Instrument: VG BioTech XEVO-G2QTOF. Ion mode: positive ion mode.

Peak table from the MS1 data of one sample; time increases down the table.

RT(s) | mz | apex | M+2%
199 | 353.129 | 2.8e2 | -
199 | 381.225 | 3.1e2 | -
199 | 595.178 | 2.8e2 | -
200 | 369.119 | 5.2e2 | -
200 | 385.056 | 3.8e2 | -
200 | 595.167 | 3.5e2 | -
200 | 774.216 | 6.3e2 | -
200 | 364.123 | 3.4e2 | -
200 | 158.002 | 3.1e2 | -
200 | 182.986 | 4.2e2 | -
201 | 774.224 | 4.8e2 | -
201 | 607.145 | 4.1e2 | -
201 | 827.180 | 3.0e2 | -
201 | 427.079 | 3.0e2 | -
201 | 418.173 | 2.8e2 | -
202 | 608.149 | 5.5e2 | -
202 | 415.089 | 4.1e2 | -
202 | 427.086 | 3.9e2 | -
202 | 665.115 | 6.3e2 | -
202 | 549.178 | 3.6e2 | -
202 | 757.211 | 2.7e2 | -
202 | 811.209 | 6.0e2 | -
202 | 487.056 | 3.8e2 | -
202 | 147.043 | 3.3e2 | -
202 | 826.164 | 3.3e2 | -
202 | 800.214 | 3.9e2 | -
202 | 791.277 | 3.2e2 | -
202 | 163.061 | 3.0e2 | -
202 | 127.039 | 3.0e2 | -
202 | 790.284 | 4.4e2 | -
202 | 795.240 | 3.1e2 | -
202 | 369.118 | 5.3e2 | -
202 | 409.111 | 4.4e2 | -
202 | 827.167 | 4.5e2 | -
202 | 800.201 | 3.2e2 | -
202 | 378.025 | 4.2e2 | -
203 | 141.959 | 4.4e2 | -
203 | 433.188 | 3.0e2 | -
203 | 325.115 | 3.7e2 | -
203 | 111.023 | 2.8e2 | -
